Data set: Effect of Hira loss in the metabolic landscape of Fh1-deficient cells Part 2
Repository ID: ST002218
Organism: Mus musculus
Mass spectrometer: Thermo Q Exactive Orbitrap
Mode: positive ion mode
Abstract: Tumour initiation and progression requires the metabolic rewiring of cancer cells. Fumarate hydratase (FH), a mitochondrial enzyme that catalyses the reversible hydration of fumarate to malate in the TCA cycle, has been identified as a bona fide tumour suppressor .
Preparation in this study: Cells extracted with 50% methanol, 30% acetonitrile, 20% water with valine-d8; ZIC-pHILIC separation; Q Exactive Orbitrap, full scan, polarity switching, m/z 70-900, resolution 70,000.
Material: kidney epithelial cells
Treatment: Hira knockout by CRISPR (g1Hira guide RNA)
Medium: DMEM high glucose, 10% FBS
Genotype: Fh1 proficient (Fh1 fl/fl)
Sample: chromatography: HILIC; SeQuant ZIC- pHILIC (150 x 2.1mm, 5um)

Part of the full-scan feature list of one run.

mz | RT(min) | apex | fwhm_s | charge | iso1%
132.102 | 11.27 | 1.8e5 | 14 | - | -
339.108 | 11.29 | 1.0e6 | 20 | - | -
768.121 | 11.29 | 4.2e5 | 16 | - | -
74.024 | 11.29 | 2.5e5 | 5 | - | -
184.107 | 11.31 | 7.6e5 | 20 | - | -
116.034 | 11.31 | 5.8e5 | 7 | - | -
572.187 | 11.31 | 4.6e5 | 12 | - | -
354.179 | 11.31 | 2.3e5 | 12 | - | -
476.160 | 11.33 | 5.5e5 | 10 | - | -
86.096 | 11.33 | 4.8e5 | 13 | - | -
388.254 | 11.33 | 3.5e5 | 16 | - | -
184.117 | 11.35 | 6.3e5 | 21 | - | -
606.248 | 11.35 | 4.2e5 | 15 | - | -
378.124 | 11.35 | 2.5e5 | 12 | - | -
377.150 | 11.38 | 8.1e5 | 30 | - | -
118.086 | 11.38 | 8.0e5 | 10 | - | -
397.156 | 11.38 | 5.1e5 | 24 | - | -
242.127 | 11.38 | 2.3e5 | 6 | - | -
166.086 | 11.38 | 1.4e5 | 11 | - | -
242.077 | 11.40 | 3.9e5 | 6 | - | -
536.165 | 11.40 | 3.5e5 | 8 | - | -
264.047 | 11.40 | 2.5e5 | 11 | - | -
548.171 | 11.42 | 9.5e5 | 11 | - | -
163.060 | 11.42 | 5.4e5 | 14 | - | -
361.153 | 11.42 | 2.3e5 | 9 | - | -
74.096 | 11.44 | 9.9e5 | 24 | - | -
325.113 | 11.44 | 8.3e5 | 16 | 1 | 25
184.094 | 11.44 | 6.6e5 | 8 | - | -
141.113 | 11.44 | 4.0e5 | 212 | - | -
285.119 | 11.44 | 3.3e5 | 11 | - | -
151.096 | 11.44 | 3.2e5 | 403 | - | -
263.054 | 11.44 | 2.8e5 | 7 | - | -
425.044 | 11.44 | 2.7e5 | 14 | - | -
184.111 | 11.44 | 2.7e5 | 8 | - | -
297.588 | 11.44 | 2.6e5 | 4 | - | -
123.040 | 11.44 | 2.6e5 | 6 | - | -
195.122 | 11.44 | 2.2e5 | 6 | - | -
456.201 | 11.46 | 8.9e5 | 9 | 1 | 20
180.159 | 11.46 | 2.0e5 | 10 | - | -
390.124 | 11.46 | 1.1e5 | 13 | - | -
